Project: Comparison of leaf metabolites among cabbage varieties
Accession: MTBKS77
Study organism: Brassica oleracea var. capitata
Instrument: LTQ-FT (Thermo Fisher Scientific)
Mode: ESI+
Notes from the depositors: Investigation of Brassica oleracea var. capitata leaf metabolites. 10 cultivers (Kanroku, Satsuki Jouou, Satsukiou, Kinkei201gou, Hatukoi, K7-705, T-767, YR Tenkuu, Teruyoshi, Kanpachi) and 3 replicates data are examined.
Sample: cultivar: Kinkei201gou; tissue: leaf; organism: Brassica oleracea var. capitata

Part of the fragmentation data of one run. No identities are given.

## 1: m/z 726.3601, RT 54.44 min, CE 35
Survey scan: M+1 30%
301.785:9 317.328:29 325.040:19 382.087:8 391.413:14 431.106:12 485.271:17 546.586:20 564.541:21 565.825:7 583.704:26 596.519:100 597.679:85 613.640:87 614.567:53 628.489:7 636.713:73 640.659:15 641.510:49 655.527:19 656.436:7 658.710:12 668.418:7 690.748:43 693.473:12 706.889:28 707.674:84 708.514:71

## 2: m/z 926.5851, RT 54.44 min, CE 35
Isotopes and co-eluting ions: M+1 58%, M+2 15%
289.241:3 309.276:4 325.135:3 341.062:6 355.053:9 357.126:7 371.296:4 429.085:13 430.146:12 431.060:8 445.012:8 501.539:5 503.105:5 518.844:4 529.400:4 567.587:22 585.438:100 652.646:4 728.969:3 890.355:13

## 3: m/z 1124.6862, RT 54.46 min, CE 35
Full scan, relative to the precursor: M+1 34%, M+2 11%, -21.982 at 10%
994.590:6 995.634:7 1037.622:4 1038.750:4 1065.661:93 1066.636:100 1095.618:3 1096.721:4 1105.640:20 1106.645:26

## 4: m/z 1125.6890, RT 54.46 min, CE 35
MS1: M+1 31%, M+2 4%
995.604:7 996.582:6 1039.677:3 1066.589:100 1067.587:91 1096.632:4 1097.725:3 1106.584:21 1107.661:24

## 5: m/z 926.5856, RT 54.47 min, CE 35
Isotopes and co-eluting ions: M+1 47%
335.342:5 337.246:7 341.017:8 355.230:11 357.138:5 371.125:11 395.162:3 428.990:18 429.988:6 431.064:15 446.238:3 449.202:5 474.922:4 493.531:6 515.279:5 567.525:24 570.690:9 571.557:6 585.494:100 593.761:4 643.476:3 647.534:4 729.026:7 747.008:4 890.156:16 890.791:15

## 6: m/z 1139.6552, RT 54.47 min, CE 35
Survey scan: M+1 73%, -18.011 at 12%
1010.719:4 1053.564:3 1081.579:100 1111.678:3 1121.601:37

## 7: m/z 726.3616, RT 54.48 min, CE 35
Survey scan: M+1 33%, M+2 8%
273.242:36 328.358:10 373.294:39 388.352:23 413.390:13 416.353:56 453.531:25 499.156:33 515.573:26 529.237:27 544.773:14 545.375:21 560.091:49 596.454:88 597.931:12 609.400:28 610.495:31 612.775:30 613.492:64 614.239:30 627.327:25 636.400:47 641.656:15 651.438:19 656.796:16 698.394:11 707.678:100 708.414:16

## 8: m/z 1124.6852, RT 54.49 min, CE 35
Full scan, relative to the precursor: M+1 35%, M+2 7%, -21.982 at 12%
994.560:5 995.607:7 1038.680:4 1065.639:70 1066.633:100 1096.731:4 1105.630:15 1106.608:25

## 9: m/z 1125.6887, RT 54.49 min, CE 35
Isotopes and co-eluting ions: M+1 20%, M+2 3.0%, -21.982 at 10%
995.651:7 996.621:4 1038.667:3 1066.608:100 1067.615:79 1096.660:4 1106.651:22 1107.700:21

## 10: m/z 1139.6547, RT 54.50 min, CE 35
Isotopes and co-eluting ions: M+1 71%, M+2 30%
1010.608:4 1081.573:100 1121.619:38

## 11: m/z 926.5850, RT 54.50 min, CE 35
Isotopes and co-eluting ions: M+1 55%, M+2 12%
265.057:4 283.122:4 335.298:9 341.209:7 342.231:4 343.113:7 354.979:4 356.003:4 357.029:19 371.299:7 428.907:21 429.984:14 430.961:33 437.192:5 446.733:4 475.371:7 493.663:10 501.430:4 520.939:4 567.367:26 570.978:3 585.458:100 604.701:4 615.242:3 629.491:3 746.498:4 890.301:22 909.415:4

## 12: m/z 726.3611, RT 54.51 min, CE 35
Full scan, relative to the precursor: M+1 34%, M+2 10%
204.232:5 300.824:3 315.054:8 317.164:4 325.044:6 368.933:4 415.264:3 445.191:4 448.269:8 486.991:4 527.509:7 584.470:21 596.431:29 608.748:23 609.448:29 612.439:10 613.466:31 614.669:26 625.339:10 627.599:8 631.671:4 654.381:12 655.330:5 658.697:5 663.846:17 681.812:13 707.579:100 708.714:23

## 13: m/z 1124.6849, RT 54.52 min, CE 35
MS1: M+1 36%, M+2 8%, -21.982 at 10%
994.532:7 995.555:6 1037.625:3 1038.651:4 1065.647:70 1066.622:100 1095.708:3 1096.658:4 1105.655:16 1106.616:27

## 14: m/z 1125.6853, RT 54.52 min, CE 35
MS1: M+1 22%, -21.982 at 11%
995.641:6 996.631:6 1039.646:3 1065.977:10 1066.639:70 1067.616:100 1097.716:3 1106.687:18 1107.669:27

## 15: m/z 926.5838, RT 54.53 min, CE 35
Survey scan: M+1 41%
281.175:4 283.216:4 307.235:6 325.213:3 328.957:3 339.210:4 341.079:8 355.129:16 357.037:6 363.195:5 369.053:3 370.908:6 372.793:4 429.086:20 430.220:11 431.085:4 445.067:8 501.323:5 567.395:10 570.990:21 572.734:3 585.493:100 628.543:6 693.400:3 729.181:4 808.392:4 890.495:33 899.921:7

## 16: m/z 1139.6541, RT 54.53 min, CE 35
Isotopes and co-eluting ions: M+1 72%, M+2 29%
1010.614:5 1080.985:9 1081.610:100 1111.507:4 1121.623:38

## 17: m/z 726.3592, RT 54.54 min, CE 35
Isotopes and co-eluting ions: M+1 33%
257.324:25 279.086:14 325.174:5 331.355:25 361.205:13 444.169:6 447.297:44 485.541:11 495.830:9 511.520:5 539.551:7 581.459:10 591.821:27 596.105:25 596.805:38 607.826:7 612.440:55 613.545:100 614.601:14 627.395:31 652.065:11 655.306:19 675.464:21 680.319:38 707.155:41 707.995:40 708.615:23 712.425:3

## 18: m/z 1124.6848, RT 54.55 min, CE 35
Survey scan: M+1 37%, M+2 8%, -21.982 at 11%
994.692:6 995.707:8 1038.663:4 1065.705:61 1066.643:100 1096.561:3 1105.847:15 1106.671:23

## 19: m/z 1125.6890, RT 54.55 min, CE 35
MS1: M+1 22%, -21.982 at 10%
995.623:6 996.721:7 1039.644:4 1066.661:93 1067.638:100 1096.748:3 1097.810:4 1106.686:23 1107.662:26

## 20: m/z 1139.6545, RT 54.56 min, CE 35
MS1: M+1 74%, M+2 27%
1081.541:100 1111.683:4 1121.582:36

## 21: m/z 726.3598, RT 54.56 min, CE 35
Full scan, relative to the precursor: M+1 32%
256.082:17 318.215:19 333.116:20 361.944:65 365.158:22 372.020:14 388.465:41 389.914:50 433.850:35 447.219:30 503.770:50 544.388:41 595.955:15 596.804:21 598.359:53 599.056:24 607.592:21 612.808:44 613.440:100 614.146:31 627.550:53 628.538:24 631.575:53 639.174:31 647.591:15 697.658:15 708.236:72 709.611:35

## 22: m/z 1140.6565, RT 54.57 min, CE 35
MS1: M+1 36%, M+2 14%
1011.627:3 1054.742:3 1081.659:62 1082.653:100 1112.715:4 1121.654:25 1122.640:43

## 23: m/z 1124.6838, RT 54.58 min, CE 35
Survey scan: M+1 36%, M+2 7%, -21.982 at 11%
994.598:6 995.668:7 1037.679:4 1038.616:4 1065.639:87 1066.586:100 1096.707:4 1105.653:18 1106.608:27

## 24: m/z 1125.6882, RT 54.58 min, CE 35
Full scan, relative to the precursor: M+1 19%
995.584:6 996.694:7 1065.836:8 1066.642:68 1067.619:100 1097.708:4 1106.651:14 1107.660:27

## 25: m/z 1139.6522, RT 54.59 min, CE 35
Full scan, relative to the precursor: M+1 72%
1010.696:3 1081.571:100 1121.609:38

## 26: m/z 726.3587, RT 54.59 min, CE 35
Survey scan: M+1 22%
229.118:19 341.769:24 397.329:30 433.374:14 456.789:11 497.459:13 515.767:24 525.366:46 562.766:10 564.164:17 572.478:46 573.291:18 596.533:87 601.307:14 609.221:29 612.220:18 613.506:82 614.400:15 615.406:22 628.290:10 641.586:13 645.668:12 681.300:32 694.723:12 697.572:17 707.874:76 708.702:100 709.631:15

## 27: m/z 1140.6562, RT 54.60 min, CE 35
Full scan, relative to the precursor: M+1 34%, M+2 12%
1054.782:3 1081.631:51 1082.616:100 1112.644:3 1121.647:18 1122.638:42

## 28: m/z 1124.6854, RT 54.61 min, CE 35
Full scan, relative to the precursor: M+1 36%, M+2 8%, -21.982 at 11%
994.590:7 995.623:6 1037.611:3 1038.645:4 1065.652:93 1066.641:100 1095.656:3 1096.672:3 1105.690:20 1106.658:25

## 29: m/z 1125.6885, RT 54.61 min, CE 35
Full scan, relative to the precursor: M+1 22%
995.741:7 996.658:4 1038.654:4 1065.926:11 1066.684:100 1067.633:65 1096.562:4 1106.674:27 1107.709:17

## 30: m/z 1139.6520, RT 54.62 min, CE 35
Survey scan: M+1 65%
1010.543:4 1081.568:100 1121.600:39

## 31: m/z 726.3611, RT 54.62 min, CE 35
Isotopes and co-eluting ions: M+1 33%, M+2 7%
318.344:5 342.699:10 380.036:4 392.336:5 466.360:11 467.264:27 484.274:6 484.878:17 507.404:17 509.309:13 524.271:13 534.292:11 571.436:27 596.573:19 597.339:7 612.190:32 613.420:100 614.472:26 628.629:39 640.298:7 655.427:14 661.961:6 669.832:7 676.514:6 682.416:27 694.263:23 707.856:76 708.804:18

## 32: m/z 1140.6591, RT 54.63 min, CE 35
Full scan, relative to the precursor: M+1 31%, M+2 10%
1010.612:4 1011.608:4 1081.655:100 1082.633:88 1111.609:3 1121.650:38 1122.638:35

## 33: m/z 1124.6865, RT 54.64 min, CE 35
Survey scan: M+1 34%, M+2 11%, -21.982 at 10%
994.517:6 995.631:7 1038.634:5 1065.651:74 1066.623:100 1096.690:4 1105.636:15 1106.600:28

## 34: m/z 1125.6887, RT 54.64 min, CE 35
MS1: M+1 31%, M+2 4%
995.626:9 996.612:6 1039.654:3 1066.047:24 1066.693:100 1067.628:84 1096.673:6 1097.667:3 1106.671:30 1107.623:22

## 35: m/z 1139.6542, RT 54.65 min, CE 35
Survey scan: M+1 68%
1010.587:4 1053.555:3 1081.549:100 1121.605:38

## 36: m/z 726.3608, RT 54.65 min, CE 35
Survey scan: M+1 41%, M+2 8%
259.134:6 305.085:4 353.663:14 365.872:16 412.354:4 438.084:7 463.249:5 471.333:5 481.369:8 506.459:7 523.369:7 536.360:8 555.520:6 569.550:8 595.299:10 596.291:32 597.676:6 600.830:9 612.126:8 613.107:17 613.782:8 614.578:47 627.894:17 632.276:15 639.736:4 654.503:4 668.027:9 708.369:100

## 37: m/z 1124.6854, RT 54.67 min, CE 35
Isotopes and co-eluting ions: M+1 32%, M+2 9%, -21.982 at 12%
994.499:5 995.548:7 1038.679:4 1065.652:64 1066.651:100 1095.594:3 1096.745:3 1105.639:15 1106.655:24

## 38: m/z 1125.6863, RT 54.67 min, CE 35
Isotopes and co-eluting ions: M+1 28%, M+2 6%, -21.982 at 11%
995.615:7 996.594:6 1038.742:4 1039.691:3 1065.971:14 1066.690:100 1067.635:85 1096.672:5 1097.715:4 1106.632:26 1107.648:22

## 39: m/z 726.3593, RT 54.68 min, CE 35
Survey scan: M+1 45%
293.225:13 308.352:15 318.331:9 353.383:18 365.995:14 371.363:19 372.385:10 383.165:9 431.219:9 433.524:34 456.462:9 465.048:9 484.450:12 485.659:24 487.313:11 489.296:15 503.336:11 509.544:16 543.435:9 572.254:9 596.520:33 598.381:25 601.335:8 610.723:24 613.677:60 627.232:18 644.429:35 707.876:100

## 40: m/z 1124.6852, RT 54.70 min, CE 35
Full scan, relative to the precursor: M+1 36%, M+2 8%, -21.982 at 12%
994.603:7 995.673:8 1037.700:3 1038.633:4 1065.644:99 1066.633:100 1095.583:4 1096.753:5 1105.632:22 1106.616:27

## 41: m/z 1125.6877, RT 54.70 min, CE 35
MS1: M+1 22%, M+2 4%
995.638:7 996.626:5 1038.547:4 1065.927:10 1066.678:100 1067.621:71 1096.640:4 1106.666:25 1107.641:17

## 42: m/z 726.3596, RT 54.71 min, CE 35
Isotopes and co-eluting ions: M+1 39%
257.018:16 258.172:9 301.107:15 330.406:14 350.961:13 444.094:15 448.078:12 485.410:48 514.474:22 568.129:13 583.808:11 595.930:34 596.576:42 612.116:11 613.279:100 613.923:16 614.557:25 627.562:26 632.309:25 636.254:18 640.718:30 655.433:26 657.566:11 679.569:10 689.524:12 695.681:15 706.938:21 707.972:95

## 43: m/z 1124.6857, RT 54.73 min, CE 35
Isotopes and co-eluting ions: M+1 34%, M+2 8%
994.572:6 995.687:8 1037.699:3 1038.635:3 1065.666:90 1066.672:100 1095.692:3 1096.668:3 1105.675:20 1106.684:25

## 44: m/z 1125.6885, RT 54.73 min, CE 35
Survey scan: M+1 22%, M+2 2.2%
995.660:6 996.579:8 1039.584:4 1065.745:7 1066.792:100 1067.655:93 1096.712:4 1097.705:5 1106.635:17 1107.615:32

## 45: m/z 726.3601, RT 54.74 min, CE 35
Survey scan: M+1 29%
277.316:11 279.946:6 315.260:10 341.124:5 367.410:4 403.273:19 456.105:4 459.049:5 462.394:13 465.211:10 479.463:9 483.784:15 515.622:5 524.151:7 531.468:7 545.865:20 590.485:6 596.334:69 609.194:11 611.630:12 613.572:44 631.521:19 640.828:14 655.322:6 665.691:5 690.285:4 707.916:100 708.534:8

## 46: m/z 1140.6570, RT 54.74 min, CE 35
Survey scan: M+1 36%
1010.545:4 1011.652:4 1081.648:84 1082.634:100 1112.628:4 1121.655:31 1122.593:41

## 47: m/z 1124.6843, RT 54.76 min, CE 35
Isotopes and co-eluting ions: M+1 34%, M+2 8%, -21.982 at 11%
994.628:6 995.573:7 1038.712:4 1065.686:60 1066.647:100 1096.654:3 1105.850:15 1106.668:25

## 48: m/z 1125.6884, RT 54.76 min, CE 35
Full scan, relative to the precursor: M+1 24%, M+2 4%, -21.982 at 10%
995.658:6 996.588:6 1038.729:5 1066.000:12 1066.690:100 1067.633:83 1096.605:4 1097.586:3 1106.615:24 1107.661:26

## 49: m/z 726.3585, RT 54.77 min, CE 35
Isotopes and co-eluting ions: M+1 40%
283.014:19 307.846:11 333.245:14 348.826:7 371.176:23 399.431:11 403.278:13 469.427:7 472.459:4 515.505:11 523.398:7 526.507:7 534.158:24 542.592:19 563.645:10 569.692:5 596.285:30 609.275:32 613.382:49 614.290:18 641.088:20 646.342:7 654.080:27 684.825:25 690.819:14 707.671:100 708.487:100 710.478:5

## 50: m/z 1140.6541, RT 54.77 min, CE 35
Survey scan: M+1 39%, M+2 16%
1010.562:4 1054.608:3 1081.608:100 1082.629:93 1112.716:3 1121.619:33 1122.626:40

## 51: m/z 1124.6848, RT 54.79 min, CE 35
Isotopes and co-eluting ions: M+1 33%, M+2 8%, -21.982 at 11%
994.766:6 995.676:7 1038.637:4 1065.691:85 1066.661:100 1095.604:3 1096.681:4 1105.693:18 1106.654:28
